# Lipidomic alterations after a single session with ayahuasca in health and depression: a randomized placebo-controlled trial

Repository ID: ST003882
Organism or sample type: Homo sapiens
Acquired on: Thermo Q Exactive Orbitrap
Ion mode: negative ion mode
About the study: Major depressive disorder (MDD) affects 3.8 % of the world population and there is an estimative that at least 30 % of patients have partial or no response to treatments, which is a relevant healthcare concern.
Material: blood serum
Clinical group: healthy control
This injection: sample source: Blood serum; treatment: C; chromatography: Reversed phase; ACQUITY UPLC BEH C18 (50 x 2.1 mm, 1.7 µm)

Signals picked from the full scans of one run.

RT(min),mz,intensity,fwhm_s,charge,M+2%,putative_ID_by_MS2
11.57,393.2680,8.1e5,97,-,-,
11.58,345.1557,5.4e5,93,-,-,
11.65,279.9181,7.6e5,4,-,-,
11.71,473.2806,4.4e5,43,-,-,
11.72,520.2816,5.8e5,50,-,-,
11.73,353.1376,4.8e5,9,-,-,
11.76,431.2289,5.9e5,82,-,-,
11.76,433.2084,4.7e5,76,-,-,
11.76,381.2626,4.5e5,90,-,-,
11.79,269.2124,8.4e5,98,-,-,
11.79,279.9182,6.2e5,5,-,-,
11.82,143.1077,2.1e6,216,-,-,C8H15O2-
11.82,213.1861,1.1e6,113,-,-,
11.83,373.1870,7.2e5,99,-,-,
11.84,339.3268,5.0e5,56,-,-,
11.85,393.1713,1.1e6,120,-,-,
11.85,217.1082,6.7e5,127,-,-,
11.85,686.5694,6.0e5,66,-,-,
11.87,347.1714,4.3e5,48,-,-,
11.88,255.1968,1.5e6,97,1,-,
11.88,298.2469,4.8e5,74,-,-,
11.89,171.1391,2.6e6,158,-,-,
11.89,259.1553,5.9e5,101,-,-,
11.89,375.2028,4.8e5,86,-,-,
11.89,445.2443,4.6e5,86,-,-,
11.90,255.1240,4.8e5,85,-,-,
11.91,227.1654,5.0e5,82,-,-,
11.94,113.0609,4.3e5,92,-,-,
11.99,284.2678,3.6e6,101,-,-,
11.99,407.1869,1.1e6,111,-,-,
11.99,281.2488,1.0e6,91,-,-,
11.99,271.2282,5.8e5,89,-,-,
11.99,243.1602,5.1e5,89,-,-,
11.99,375.1665,4.5e5,82,-,-,
11.99,415.1975,4.3e5,59,-,-,
12.00,401.2184,5.2e5,83,-,-,
12.00,186.1136,5.1e5,118,-,-,
12.00,389.1823,5.1e5,73,-,-,
12.01,199.1704,1.8e6,128,-,-,C12H23O2-
12.02,271.1190,6.6e5,90,-,-,
12.02,299.1865,4.4e5,111,-,-,
12.05,241.1083,9.2e5,105,-,-,
12.05,359.1715,6.3e5,99,-,-,
12.05,297.2800,6.1e5,86,-,-,
12.05,429.2130,4.4e5,66,-,-,
12.06,185.0820,6.1e5,108,-,-,
12.06,327.2541,6.0e5,100,-,-,
12.07,423.3846,6.7e5,87,-,-,
12.07,369.3011,6.1e5,72,-,-,
12.08,269.2488,1.6e6,92,-,-,
12.08,405.2679,6.3e5,81,-,-,
12.08,215.1290,4.6e5,87,-,-,
12.08,403.1973,4.4e5,93,-,-,
12.08,389.2184,4.4e5,85,-,-,
12.09,325.1844,1.4e7,112,-,-,C18H29O3S-
12.09,297.1531,5.3e6,113,-,-,
12.09,381.3376,8.1e5,88,-,-,
12.09,283.1917,7.3e5,94,-,-,
12.09,331.1764,5.9e5,60,-,-,
12.09,225.1135,5.3e5,98,-,-,
12.09,275.1503,5.0e5,69,-,-,
12.11,299.1498,6.8e5,110,-,-,
12.11,253.2174,5.4e5,75,-,-,
12.12,417.2126,9.8e5,92,1,-,
12.13,283.2644,1.9e7,106,-,-,
12.13,255.2331,1.5e7,117,1,-,
12.13,299.2593,3.0e6,108,-,-,
12.13,227.2017,3.0e6,108,-,-,C14H27O2-
12.13,241.2174,2.5e6,110,1,-,C15H29O2-
12.13,297.2436,2.1e6,90,-,-,
12.13,213.1498,1.7e6,104,-,-,
12.13,421.2997,1.0e6,105,-,-,
12.13,257.1397,7.6e5,93,-,-,
12.13,226.1450,6.0e5,92,-,-,
12.13,387.2028,5.5e5,96,-,-,
12.13,415.2340,5.5e5,84,-,-,
12.13,301.1658,5.1e5,71,-,-,
12.13,465.4312,5.0e5,77,-,-,
12.13,325.3114,4.9e5,66,-,-,
12.13,311.2956,4.8e5,47,-,-,
12.13,363.2028,4.7e5,48,-,-,
12.13,317.1969,4.5e5,99,-,-,
12.14,775.6136,2.1e6,3,1,-,
12.14,293.1760,1.8e6,108,1,-,
12.14,365.2672,1.7e6,127,-,-,
12.14,337.2362,1.2e6,118,-,-,
12.14,339.2904,1.0e6,85,1,-,
12.14,317.1606,8.0e5,94,-,-,
12.14,329.1607,8.0e5,90,-,-,
12.14,257.1033,5.6e5,120,-,-,
12.14,467.3127,4.6e5,6,-,-,
12.16,273.1346,9.2e5,117,-,-,
12.16,192.1395,6.2e5,102,-,-,
12.16,285.2074,5.9e5,101,-,-,
12.16,187.0977,4.6e5,69,-,-,
12.17,333.1557,5.3e5,87,-,-,
12.18,185.1547,8.1e5,111,-,-,
12.18,144.0455,6.2e5,111,-,-,
12.20,155.0714,6.5e5,122,-,-,
12.22,315.1452,6.6e5,137,-,-,
12.22,239.1290,4.3e5,108,-,-,
12.23,201.1133,8.4e5,108,-,-,C10H17O4-
12.23,379.1551,5.2e5,115,-,-,
12.24,357.1921,6.0e5,87,-,-,
12.24,341.1962,5.0e5,91,-,-,
12.25,215.0926,9.9e5,131,-,-,
12.26,313.1651,9.1e5,108,-,-,
12.26,300.2627,6.5e5,91,-,-,
12.27,178.1238,6.0e5,97,-,-,
12.27,331.1401,5.6e5,121,-,-,
12.30,315.1811,4.5e5,82,-,-,
12.32,129.0558,1.1e6,115,-,-,C6H9O3-
12.34,340.2032,1.5e6,103,-,-,
12.34,298.1567,9.9e5,104,-,-,
12.35,185.1184,6.2e5,94,-,-,
12.35,241.1447,5.5e5,115,-,-,
12.35,228.2050,4.5e5,100,-,-,
12.36,199.0977,7.0e5,107,-,-,
12.36,242.1763,4.9e5,113,-,-,
12.37,339.1999,7.2e6,111,-,-,
12.37,326.1878,2.7e6,111,-,-,
12.37,171.1027,1.7e6,123,-,-,C9H15O3-
12.37,143.0713,7.3e5,132,-,-,C7H11O3-
12.37,365.1373,4.9e5,64,-,-,
12.40,421.2030,5.9e5,97,-,-,
12.40,411.3483,4.4e5,67,-,-,
12.43,327.1805,8.0e5,98,-,-,
12.44,207.0122,1.8e6,118,1,-,
12.49,311.1688,1.3e7,113,1,2,C17H27O3S-
12.49,265.1481,2.2e6,101,-,-,
12.49,243.1238,7.5e5,109,-,-,
12.50,124.9914,1.2e7,118,-,-,
12.50,185.0278,1.7e6,111,-,-,C8H9O3S-
12.50,279.0393,7.8e5,131,-,-,
12.50,259.1189,5.8e5,116,-,-,
12.55,139.0071,1.3e6,104,-,-,C3H7O4S-
12.58,279.9180,7.5e5,4,-,-,
12.59,112.9857,5.2e6,123,-,-,C2F3O2-
12.62,126.9872,5.7e5,102,-,-,
12.70,239.0962,1.0e6,83,-,-,
12.78,201.0769,4.9e5,135,-,-,
12.87,129.0194,6.4e5,58,-,-,
12.89,204.0001,6.5e5,49,-,-,
12.90,248.0801,5.5e5,87,-,-,
12.95,497.1676,5.0e5,33,-,-,
12.96,209.9491,1.3e7,15,1,-,
12.97,182.9301,1.4e6,14,1,50,
12.97,178.9783,4.7e5,45,-,-,
13.00,211.9467,1.7e6,16,-,-,
13.01,171.8887,5.5e5,15,-,-,
13.05,273.0983,6.5e5,13,-,-,
13.06,483.3101,9.8e5,35,-,-,
13.07,279.9181,1.3e6,4,-,-,
13.08,188.0354,6.4e5,12,-,-,
13.08,198.9077,5.8e5,16,-,-,
13.08,485.3065,4.5e5,23,-,-,
13.10,269.0885,1.4e6,82,-,-,
13.10,225.9267,8.5e5,19,-,-,
13.10,515.3000,6.3e5,19,1,-,
13.10,514.3046,5.9e5,22,-,-,
13.11,195.9332,9.3e5,35,-,-,
13.11,510.3286,6.6e5,47,-,-,
13.11,222.9521,4.9e5,27,-,-,
13.12,441.2632,1.1e7,20,1,38,
13.12,468.2819,6.1e6,26,1,7,
13.12,202.9969,1.3e6,19,-,-,
13.12,245.1031,9.4e5,38,-,-,
13.12,204.9938,5.0e5,16,-,-,
13.12,380.0329,4.9e5,16,-,-,
13.13,115.9208,1.1e6,61,-,-,
13.13,168.9142,8.5e5,30,-,-,
13.13,173.0042,4.8e5,27,-,-,
13.17,121.9441,9.4e5,30,-,-,
13.18,353.0138,1.5e6,24,1,-,
13.20,158.9755,1.5e6,60,-,-,
13.20,137.0275,7.0e5,19,-,-,
13.20,170.9113,5.2e5,29,-,-,
13.21,229.1081,6.6e5,107,-,-,
13.21,405.2863,6.5e5,17,-,-,
13.23,465.3075,1.9e7,24,1,-,
13.23,116.9725,2.9e6,25,-,-,
13.23,159.0663,1.2e6,113,-,-,
13.24,356.9649,2.1e6,22,1,-,
13.24,387.0263,2.0e6,14,-,-,
13.24,173.0455,1.0e6,56,-,-,
13.24,362.9819,8.5e5,14,-,-,
13.24,279.9178,7.9e5,4,-,-,
13.24,280.9795,6.9e5,13,-,-,
13.25,444.9851,4.4e5,9,-,-,
13.26,157.0506,1.9e6,13,-,-,
13.26,118.9696,1.0e6,26,-,-,
13.26,390.0010,4.4e5,10,-,-,
13.27,537.3470,6.0e6,3,1,14,
13.27,540.3216,2.9e6,3,1,-,
13.27,686.5692,2.3e6,3,-,-,
13.27,513.3024,1.9e6,20,-,-,
13.27,519.2792,1.5e6,11,1,-,
13.27,301.9807,1.2e6,24,-,-,
13.27,383.9838,1.2e6,16,-,-,
13.27,659.5504,1.2e6,3,1,-,
13.27,467.3048,1.1e6,25,1,-,
13.27,618.2989,8.0e5,4,-,-,
13.27,683.5944,7.3e5,6,-,-,
13.27,591.2805,6.1e5,4,-,-,
13.27,615.3240,4.5e5,12,-,-,
13.29,141.0170,7.5e7,41,1,-,
13.29,463.0126,3.9e6,19,-,-,
13.29,145.0506,3.7e6,19,-,-,
13.29,219.9775,3.6e6,50,-,-,
13.29,119.9470,2.8e6,28,-,-,
13.29,143.9914,2.6e6,24,-,-,
13.29,355.0107,8.3e5,22,-,-,
13.29,143.0349,7.3e5,14,-,-,
13.29,469.0292,7.2e5,12,-,-,
13.29,520.9708,6.3e5,14,-,-,
13.29,239.0537,4.5e5,10,-,-,
13.30,223.0200,4.3e6,20,-,-,
13.30,305.0233,4.1e6,16,1,-,
13.30,545.0156,1.8e6,15,-,-,
13.30,451.2919,1.4e6,15,-,-,
13.30,465.9868,6.7e5,14,-,-,
13.30,627.0187,5.3e5,15,-,-,
13.30,440.9650,4.3e5,17,-,-,
13.31,438.9678,1.2e6,15,-,-,
13.31,400.9984,9.8e5,15,1,-,
13.31,227.0530,7.8e5,12,-,-,
13.31,230.0281,5.2e5,11,-,-,
13.31,254.9611,4.3e5,17,-,-,
13.32,274.9620,1.9e6,24,-,-,
13.32,358.9619,6.7e5,19,-,-,
13.32,464.0156,5.8e5,18,-,-,
13.33,192.9586,6.7e6,36,-,-,
13.33,143.0211,6.4e5,22,-,-,
13.33,276.9588,6.1e5,27,-,-,
13.33,541.9730,4.8e5,19,-,-,
13.33,373.0106,4.6e5,13,-,-,
13.33,209.0044,4.4e5,14,-,-,
13.33,309.0320,4.4e5,23,-,-,
13.35,818.5920,1.1e6,30,1,22,
13.35,291.0077,5.9e5,12,-,-,
13.35,574.9658,4.7e5,11,-,-,
13.36,381.0093,1.1e7,22,-,-,
13.36,300.0808,6.1e5,19,-,-,
13.36,279.9182,4.7e5,4,-,-,
13.37,127.0013,3.3e6,17,-,-,
13.37,352.9292,1.1e6,14,-,-,
13.37,530.9999,6.3e5,9,-,-,
13.38,448.9968,1.1e6,11,-,-,
13.38,176.9810,9.9e5,47,-,-,
13.38,232.9246,5.4e5,14,-,-,
13.38,596.9571,4.6e5,15,-,-,
13.38,434.9323,4.5e5,13,-,-,
13.39,447.0352,7.4e5,19,-,-,
13.39,514.9542,6.8e5,17,-,-,
13.39,622.0047,5.2e5,14,-,-,
13.41,284.9906,2.9e6,14,1,-,
13.41,194.9557,2.1e6,40,-,-,
13.41,366.9935,1.9e6,13,1,-,
13.41,524.9829,1.5e6,11,-,-,
13.41,217.0118,9.7e5,25,-,-,
13.41,270.9261,5.6e5,15,-,-,
13.42,360.9768,2.5e6,10,1,-,
13.42,236.9923,2.4e6,15,-,-,
13.42,382.0128,1.2e6,21,-,-,
13.42,254.9488,9.7e5,14,-,-,
13.42,606.9861,7.5e5,12,-,-,
13.42,703.0049,7.2e5,17,-,-,
13.42,269.0132,6.5e5,14,-,-,
13.42,590.9398,4.5e5,5,-,-,
13.42,238.9896,4.3e5,18,-,-,
13.42,427.0021,4.3e5,10,-,-,
13.43,442.9799,1.9e6,10,-,-,
13.43,350.9479,1.5e6,15,-,-,
13.43,344.9991,1.2e6,8,-,-,
13.43,284.0300,9.7e5,23,-,-,
13.43,379.0037,6.3e5,9,-,-,
13.43,459.9703,6.0e5,14,-,-,
13.43,394.9813,5.7e5,12,-,-,
13.43,334.9705,5.3e5,14,-,-,
13.43,428.9151,5.0e5,12,-,-,
13.43,524.0232,4.5e5,14,-,-,
13.44,187.0098,1.8e6,16,-,-,
13.44,476.9846,1.5e6,12,1,35,
13.44,377.9668,9.8e5,16,-,-,
13.44,600.9693,5.8e5,12,-,-,
13.44,682.9721,5.4e5,6,-,-,
13.45,202.9875,1.0e7,23,1,-,
13.45,538.9986,5.8e6,15,1,3,
13.45,202.0263,3.6e6,26,-,-,
13.45,432.9509,1.2e6,19,-,-,
13.45,574.9511,7.0e5,9,1,25,
13.45,216.9166,5.6e5,9,-,-,
13.45,460.9887,5.1e5,20,-,-,
13.45,174.9924,4.7e5,28,-,-,
13.45,352.9447,4.6e5,17,-,-,
13.47,299.0062,3.0e7,28,1,2,
13.47,456.9956,1.3e7,16,1,3,
13.47,359.0148,1.2e7,15,1,13,
13.47,283.0287,5.9e6,24,-,-,
13.47,441.0178,3.1e6,14,1,-,
13.47,621.0017,2.4e6,17,-,-,
13.47,365.0316,1.6e6,18,-,-,
13.47,568.9483,9.6e5,11,-,-,
13.47,285.0262,9.0e5,20,-,-,
13.47,605.0245,5.3e5,9,1,-,
13.48,532.9815,5.0e6,16,1,5,
13.48,220.9959,4.4e6,28,-,-,
13.48,523.0210,1.5e6,11,-,-,
13.48,378.9851,1.4e6,18,1,-,
13.48,681.0104,7.5e5,10,1,-,
13.48,302.9990,7.1e5,19,-,-,
13.48,656.9555,5.5e5,10,-,-,
13.48,674.9933,4.7e5,10,-,-,
13.49,217.0030,2.1e8,28,1,1,
13.49,201.0255,3.8e7,25,-,-,
13.49,374.9922,3.1e7,18,1,2,
13.49,203.0231,5.3e6,25,1,-,
13.49,614.9846,4.8e6,13,1,-,
13.49,517.0038,2.6e6,14,1,20,
13.49,696.9879,2.2e6,12,1,-,
13.49,599.0073,1.4e6,10,1,20,
13.49,772.9741,1.0e6,16,1,-,
13.49,778.9911,7.8e5,13,1,-,
13.49,501.0266,7.7e5,10,1,-,
13.49,396.9831,6.3e5,14,-,-,
13.49,224.9928,5.3e5,25,-,-,
13.49,756.9962,4.6e5,10,1,-,
13.50,443.0153,4.7e5,9,-,-,
13.51,686.5694,1.1e7,3,-,-,
13.51,659.5508,5.3e6,3,1,34,
13.51,670.5747,3.9e6,3,-,-,
13.51,778.5880,3.8e6,3,1,20,
13.51,325.1845,3.5e6,3,-,-,C18H29O3S-
13.51,775.6140,2.0e6,3,1,15,
13.51,343.0372,1.8e6,8,-,-,
13.51,643.5555,1.8e6,4,-,-,
13.51,540.3217,1.6e6,4,1,-,
13.51,339.2002,1.5e6,3,1,-,
13.51,213.0157,1.4e6,3,-,-,
13.51,513.3022,1.3e6,4,-,-,
13.51,751.5687,1.3e6,3,1,-,
13.51,552.2665,1.0e6,6,-,-,
13.51,265.1481,1.0e6,4,-,-,
13.51,536.2715,9.3e5,3,-,-,
13.51,683.5953,8.8e5,4,-,-,
13.51,594.3133,8.6e5,4,-,-,
13.51,515.3003,7.9e5,3,-,-,
13.51,344.0388,7.8e5,3,-,-,
13.51,494.2247,7.6e5,4,-,-,
13.51,496.2406,7.6e5,3,-,-,
13.51,169.9288,6.0e5,4,-,-,
13.51,478.2293,5.7e5,4,-,-,
13.51,139.0071,5.6e5,3,-,-,
13.51,436.1827,5.3e5,4,-,-,
13.51,522.2557,5.0e5,3,-,-,
13.51,365.1371,4.8e5,3,-,-,
13.51,361.9899,4.7e5,4,-,-,
13.51,481.2214,4.7e5,6,-,-,
13.51,445.2446,4.4e5,2,-,-,
13.51,567.2951,4.3e5,4,-,-,
13.53,854.9775,5.8e5,11,-,-,
13.54,216.9921,1.5e6,29,-,-,
13.54,690.9709,9.7e5,15,-,-,
13.54,217.0171,5.4e5,27,-,-,
13.56,219.0070,2.4e6,30,-,-,
13.58,216.9191,5.8e5,12,-,-,
13.59,216.9942,1.1e6,29,-,-,
13.59,216.9889,5.0e5,28,-,-,
13.61,217.0889,5.5e5,24,-,-,
13.64,134.8651,7.8e5,15,-,-,
13.65,136.8631,4.4e5,13,-,-,
13.67,132.8678,1.2e6,15,-,-,
13.73,123.9020,7.9e5,16,-,-,
13.75,540.3214,2.1e6,3,1,-,
13.75,537.3470,1.9e6,3,1,-,
13.75,686.5692,9.9e5,5,-,-,
13.75,778.5878,8.9e5,3,-,-,
13.75,513.3027,6.6e5,5,-,-,
13.75,507.3544,5.0e5,4,-,-,
13.77,276.9313,9.2e5,5,-,-,
13.77,254.9493,8.3e5,6,-,-,
13.77,194.9281,8.2e5,6,-,-,
13.78,200.9452,5.4e5,6,-,-,
13.81,146.9659,1.5e7,13,-,-,
